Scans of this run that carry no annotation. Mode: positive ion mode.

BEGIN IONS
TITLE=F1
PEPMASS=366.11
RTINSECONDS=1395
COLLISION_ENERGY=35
349.1515 100
348.3930 11
END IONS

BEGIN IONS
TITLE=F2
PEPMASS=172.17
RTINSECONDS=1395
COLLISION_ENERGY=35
130.8835 100
153.9441 79
113.1304 30
155.0147 30
163.8197 21
101.9789 17
131.8550 8
158.1221 7
127.9321 5
END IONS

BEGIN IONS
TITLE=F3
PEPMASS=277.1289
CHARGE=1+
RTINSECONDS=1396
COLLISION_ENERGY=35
259.1313 100
231.0866 79
109.9086 12
156.0653 8
215.1174 7
192.0594 6
235.1616 5
210.0609 4
END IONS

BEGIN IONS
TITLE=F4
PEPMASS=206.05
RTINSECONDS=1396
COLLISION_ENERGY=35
145.9298 100
END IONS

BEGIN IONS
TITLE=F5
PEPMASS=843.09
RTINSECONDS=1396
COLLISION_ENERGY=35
749.1321 100
703.5712 78
692.5959 31
356.9845 10
648.6053 8
END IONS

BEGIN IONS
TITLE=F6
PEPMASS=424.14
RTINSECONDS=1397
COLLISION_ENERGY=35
295.0775 100
277.1362 16
349.2026 11
412.1248 9
392.1747 8
406.1487 7
278.0623 5
END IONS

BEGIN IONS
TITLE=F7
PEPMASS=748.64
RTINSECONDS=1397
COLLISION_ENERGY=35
712.0982 100
295.1684 61
473.0580 58
615.6230 29
END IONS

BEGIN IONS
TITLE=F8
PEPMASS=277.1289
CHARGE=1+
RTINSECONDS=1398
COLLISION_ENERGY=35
259.0743 100
231.1115 77
110.0205 13
215.2389 7
156.0045 7
192.1073 6
END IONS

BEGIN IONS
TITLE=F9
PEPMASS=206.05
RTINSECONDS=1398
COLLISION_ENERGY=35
145.9357 100
END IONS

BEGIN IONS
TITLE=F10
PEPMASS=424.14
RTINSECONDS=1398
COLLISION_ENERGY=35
295.1040 100
277.0675 21
349.1234 7
277.9145 6
260.0734 5
392.2740 5
END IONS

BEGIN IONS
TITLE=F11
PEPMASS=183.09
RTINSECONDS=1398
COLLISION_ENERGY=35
164.8955 100
146.8934 52
141.9169 46
128.9916 9
END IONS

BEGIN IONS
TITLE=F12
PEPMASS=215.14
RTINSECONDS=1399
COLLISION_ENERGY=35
116.0147 100
169.0358 14
END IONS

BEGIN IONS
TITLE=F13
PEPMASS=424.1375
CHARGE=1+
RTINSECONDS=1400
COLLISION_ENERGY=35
295.0670 100
277.1132 19
349.2987 9
277.9918 6
406.2769 4
END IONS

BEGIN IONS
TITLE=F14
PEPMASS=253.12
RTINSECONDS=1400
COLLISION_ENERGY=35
235.0491 100
119.9922 72
225.1874 4
END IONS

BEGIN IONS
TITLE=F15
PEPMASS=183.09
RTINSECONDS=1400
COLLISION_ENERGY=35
164.9124 100
141.9227 49
146.9229 45
128.9406 10
END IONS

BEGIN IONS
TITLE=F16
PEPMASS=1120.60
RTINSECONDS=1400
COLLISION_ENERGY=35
689.1152 100
1072.2021 52
709.3410 40
802.5377 36
645.8914 28
878.2283 25
1100.9658 25
830.9448 23
552.2671 16
1098.7334 11
END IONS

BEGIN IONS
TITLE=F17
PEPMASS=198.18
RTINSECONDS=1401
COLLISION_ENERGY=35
96.9753 100
180.1318 66
113.9862 50
111.0945 49
107.0145 44
95.0471 36
69.0195 35
93.0270 35
157.0524 33
81.0188 29
100.0623 28
105.0016 26
162.9358 26
154.0129 23
125.0035 14
128.1404 13
152.0731 12
108.9837 11
86.0153 11
176.9911 7
78.9668 7
169.9830 7
END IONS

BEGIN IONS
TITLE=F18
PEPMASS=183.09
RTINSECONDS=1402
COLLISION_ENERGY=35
164.9157 100
146.8532 57
141.9213 56
128.9179 10
END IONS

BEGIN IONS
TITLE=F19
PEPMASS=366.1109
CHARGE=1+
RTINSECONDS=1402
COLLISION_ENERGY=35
349.0282 100
347.7521 9
END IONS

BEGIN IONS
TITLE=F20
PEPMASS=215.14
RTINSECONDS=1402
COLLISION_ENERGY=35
116.0165 100
169.0539 11
END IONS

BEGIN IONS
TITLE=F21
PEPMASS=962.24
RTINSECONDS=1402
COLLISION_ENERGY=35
303.3594 100
872.2828 61
687.4053 32
END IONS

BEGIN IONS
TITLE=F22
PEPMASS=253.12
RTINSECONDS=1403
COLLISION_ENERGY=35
235.0753 100
120.0006 81
211.9697 6
END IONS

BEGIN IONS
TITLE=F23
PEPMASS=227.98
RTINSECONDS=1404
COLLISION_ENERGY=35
186.9436 100
183.8775 4
END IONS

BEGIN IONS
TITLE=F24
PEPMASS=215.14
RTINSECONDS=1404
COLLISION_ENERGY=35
116.0095 100
168.9401 8
END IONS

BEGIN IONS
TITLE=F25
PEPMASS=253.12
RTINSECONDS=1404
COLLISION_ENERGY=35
235.1127 100
119.9530 89
211.9990 7
224.9822 5
END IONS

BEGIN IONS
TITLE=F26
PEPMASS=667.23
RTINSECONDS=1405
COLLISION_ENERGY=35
548.8047 100
488.9765 71
298.1071 63
613.6287 55
520.8376 46
444.2999 41
631.1132 36
475.3692 36
568.6096 36
514.3388 33
648.9997 24
288.9336 21
420.8635 21
523.9355 16
657.8862 10
END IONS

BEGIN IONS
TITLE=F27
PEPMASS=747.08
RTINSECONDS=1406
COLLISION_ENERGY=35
689.6528 100
631.6625 89
729.6386 60
657.3393 42
675.2083 26
656.1517 23
479.1221 20
683.7438 19
480.9227 16
650.7316 15
END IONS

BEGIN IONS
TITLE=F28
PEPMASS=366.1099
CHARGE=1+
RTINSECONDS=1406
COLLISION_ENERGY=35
349.1232 100
356.7635 8
END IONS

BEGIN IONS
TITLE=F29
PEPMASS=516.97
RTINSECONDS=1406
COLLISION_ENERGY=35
503.1874 100
419.0127 59
499.0543 45
504.9727 43
381.0269 43
472.1555 40
383.2320 37
289.2067 34
482.3828 34
316.1343 32
366.0623 24
507.4258 22
401.3942 20
466.4861 20
272.2723 17
498.1407 16
244.9612 16
379.9289 14
480.3832 13
407.8802 13
298.2901 11
486.0225 11
END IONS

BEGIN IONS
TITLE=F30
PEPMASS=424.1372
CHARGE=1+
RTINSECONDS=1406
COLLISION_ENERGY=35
296.0813 100
295.0645 78
278.1505 26
350.3106 21
407.2184 14
177.0360 10
277.1310 9
384.2560 5
393.1164 5
367.1215 4
279.0315 4
362.0725 4
END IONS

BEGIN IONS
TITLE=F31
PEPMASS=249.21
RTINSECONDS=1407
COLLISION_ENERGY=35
172.8926 100
114.9000 33
174.9675 11
230.9768 11
193.0893 7
158.8951 5
100.8505 5
END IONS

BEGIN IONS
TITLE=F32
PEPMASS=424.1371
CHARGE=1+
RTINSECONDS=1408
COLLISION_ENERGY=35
296.0677 100
295.0802 67
278.0633 23
407.1071 14
350.2273 13
277.0687 12
260.1263 6
260.9916 6
378.7438 6
278.9102 5
413.2206 5
END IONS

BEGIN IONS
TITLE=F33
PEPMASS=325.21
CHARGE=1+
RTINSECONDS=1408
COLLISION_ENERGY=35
269.2477 100
268.1326 48
185.0041 15
307.2889 10
283.9996 9
255.2293 8
316.7133 6
END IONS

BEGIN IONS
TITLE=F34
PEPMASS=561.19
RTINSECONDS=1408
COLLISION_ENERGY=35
539.4342 100
407.1879 93
413.3810 57
549.9361 55
553.4918 50
446.3585 41
514.5605 34
523.0331 33
503.8130 32
520.1595 28
477.5800 28
492.3344 28
373.3527 28
414.2360 28
540.5496 28
525.2799 27
543.7807 20
533.5522 19
502.8308 16
532.3522 16
333.0605 16
524.1252 15
END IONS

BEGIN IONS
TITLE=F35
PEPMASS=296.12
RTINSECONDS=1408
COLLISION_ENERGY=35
279.0283 100
278.1185 65
261.1719 6
262.0822 5
250.1348 5
181.9608 4
END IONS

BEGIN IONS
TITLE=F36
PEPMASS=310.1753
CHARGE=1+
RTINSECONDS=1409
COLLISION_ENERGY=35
213.0631 100
194.9555 59
125.9097 18
115.9505 7
END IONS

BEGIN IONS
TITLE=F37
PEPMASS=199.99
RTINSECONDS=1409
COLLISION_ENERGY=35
158.9090 100
172.0642 18
182.0735 10
END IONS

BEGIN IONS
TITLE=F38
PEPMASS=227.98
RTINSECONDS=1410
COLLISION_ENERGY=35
186.8410 100
210.0518 34
211.1264 13
208.9933 6
172.9437 5
114.9898 4
END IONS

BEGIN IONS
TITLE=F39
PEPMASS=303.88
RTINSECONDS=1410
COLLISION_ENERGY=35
285.1013 100
262.8841 64
280.7384 29
286.1991 26
257.0785 20
292.0174 9
241.0514 7
211.9632 7
298.8058 7
109.9357 6
287.0455 6
174.9837 5
294.3156 5
216.0810 5
228.0732 5
203.0405 4
245.0409 4
END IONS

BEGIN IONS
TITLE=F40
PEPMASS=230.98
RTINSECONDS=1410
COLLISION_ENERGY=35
141.0166 100
186.8732 83
214.0023 56
158.9199 54
189.9195 48
185.0138 46
210.2309 27
133.9770 26
212.9587 16
116.0662 14
173.8801 10
149.1081 9
186.0615 8
END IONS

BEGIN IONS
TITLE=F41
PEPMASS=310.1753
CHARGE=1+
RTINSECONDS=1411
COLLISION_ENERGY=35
213.0600 100
195.0129 59
125.8436 18
116.0474 6
END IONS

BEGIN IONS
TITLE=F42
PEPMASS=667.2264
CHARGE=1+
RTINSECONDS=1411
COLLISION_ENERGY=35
649.9719 100
563.1923 80
518.9422 38
569.0472 29
488.9688 20
371.1174 15
575.7286 14
569.7629 13
310.1730 9
450.0803 9
508.1083 6
505.0762 5
END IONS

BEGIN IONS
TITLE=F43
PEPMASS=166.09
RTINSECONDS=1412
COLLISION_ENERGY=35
119.9669 100
148.8791 10
END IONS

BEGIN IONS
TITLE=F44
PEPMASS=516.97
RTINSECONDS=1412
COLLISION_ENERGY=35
493.1439 100
346.2755 96
469.5593 87
498.1163 75
441.0189 53
473.2676 53
227.2451 36
463.3524 35
482.3652 35
481.2148 30
401.3621 30
498.8074 26
386.6631 23
487.0966 21
253.2233 17
337.1249 16
367.1717 16
352.0261 15
476.1210 14
394.3641 13
398.4121 10
427.2987 7
END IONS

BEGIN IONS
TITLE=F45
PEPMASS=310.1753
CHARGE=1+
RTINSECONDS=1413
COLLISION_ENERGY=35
213.1086 100
195.0166 61
125.8561 16
115.9242 6
167.0867 5
END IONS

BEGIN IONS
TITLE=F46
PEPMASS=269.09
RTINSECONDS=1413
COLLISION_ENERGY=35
136.9185 100
251.0298 26
182.0118 19
223.0981 14
233.2659 5
END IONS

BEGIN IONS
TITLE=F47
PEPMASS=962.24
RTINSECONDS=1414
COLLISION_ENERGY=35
863.7049 100
847.4050 41
421.8115 21
310.8054 15
END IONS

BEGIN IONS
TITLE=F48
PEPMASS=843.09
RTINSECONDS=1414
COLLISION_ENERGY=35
806.8304 100
743.0142 63
695.7061 41
826.6890 37
684.8257 29
732.4521 19
END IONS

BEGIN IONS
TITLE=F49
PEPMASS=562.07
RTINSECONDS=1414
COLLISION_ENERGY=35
407.2107 100
529.4297 27
373.0000 23
213.2320 20
463.8556 15
381.3582 12
480.6573 12
462.8350 9
432.1841 9
519.4310 9
367.3672 7
546.6303 5
401.7943 5
END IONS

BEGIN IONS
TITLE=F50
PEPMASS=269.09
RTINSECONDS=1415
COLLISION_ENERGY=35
136.9907 100
251.1369 20
223.0544 16
181.9951 13
END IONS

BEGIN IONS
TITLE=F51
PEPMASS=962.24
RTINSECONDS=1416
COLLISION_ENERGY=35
412.0416 100
872.1064 39
857.9304 32
665.6567 26
605.2379 24
END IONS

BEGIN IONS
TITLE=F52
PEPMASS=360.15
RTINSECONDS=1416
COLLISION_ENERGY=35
325.1120 100
342.1582 15
343.0596 12
246.9939 6
288.8141 4
314.1715 4
END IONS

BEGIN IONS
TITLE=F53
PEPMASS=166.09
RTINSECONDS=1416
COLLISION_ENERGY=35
119.9475 100
148.9596 10
END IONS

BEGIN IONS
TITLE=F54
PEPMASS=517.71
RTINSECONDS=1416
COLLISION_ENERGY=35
470.0901 100
508.5948 94
420.2178 75
506.8948 70
456.9528 52
315.9968 42
307.2979 30
299.9271 27
388.1034 27
498.7028 27
499.6697 27
426.0537 24
443.9262 22
389.1244 22
389.7667 22
485.1537 20
351.3210 19
404.1656 18
401.0617 16
402.9711 15
330.0718 14
436.9246 14
END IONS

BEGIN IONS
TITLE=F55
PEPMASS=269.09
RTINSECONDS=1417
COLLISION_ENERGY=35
136.9211 100
251.1498 27
182.0643 9
223.1608 7
261.1115 5
241.1935 4
213.0251 4
227.9803 4
END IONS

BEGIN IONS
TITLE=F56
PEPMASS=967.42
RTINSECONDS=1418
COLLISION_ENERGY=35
868.6656 100
540.3729 63
859.6415 49
836.5368 32
777.4288 30
965.1483 21
600.3659 17
END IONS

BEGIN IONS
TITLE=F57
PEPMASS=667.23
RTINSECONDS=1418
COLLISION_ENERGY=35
649.6006 100
648.8991 47
454.0835 46
443.2510 44
531.3577 30
562.9323 16
324.8539 11
578.8596 6
END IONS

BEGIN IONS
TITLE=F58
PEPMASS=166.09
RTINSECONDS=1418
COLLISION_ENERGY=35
119.9747 100
148.8955 10
END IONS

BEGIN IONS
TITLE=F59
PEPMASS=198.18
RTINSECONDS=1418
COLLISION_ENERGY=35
97.0025 100
82.9294 98
179.9924 86
114.0105 65
120.9531 57
93.0194 54
156.1461 37
157.0061 36
95.1137 35
81.0759 31
68.9711 28
107.0523 24
154.1163 24
125.0173 22
128.1058 21
170.1134 19
84.9724 19
85.9373 19
152.0723 19
163.0056 17
133.1698 14
72.0399 14
END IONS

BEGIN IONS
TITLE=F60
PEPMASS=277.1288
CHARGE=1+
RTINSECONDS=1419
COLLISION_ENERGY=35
259.1537 100
231.1727 89
109.9615 13
215.1971 9
156.0775 7
191.9632 7
235.2488 5
137.9495 4
END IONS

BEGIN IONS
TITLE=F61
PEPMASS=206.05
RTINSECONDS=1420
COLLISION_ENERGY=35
146.0368 100
END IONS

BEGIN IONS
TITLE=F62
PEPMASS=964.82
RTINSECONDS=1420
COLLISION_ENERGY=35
843.5316 100
781.6292 43
684.0231 11
END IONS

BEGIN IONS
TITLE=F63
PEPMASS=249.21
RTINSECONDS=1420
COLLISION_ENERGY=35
172.9487 100
230.9967 12
175.0875 10
203.0265 8
208.2637 7
116.9368 6
239.8671 6
218.0714 6
END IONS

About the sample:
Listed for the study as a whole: food metagenome, blank sample
MS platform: LTQ-FT (Thermo Fisher Scientific)
Sample: food: Pork sausage Vienna; organism: food metagenome
Title: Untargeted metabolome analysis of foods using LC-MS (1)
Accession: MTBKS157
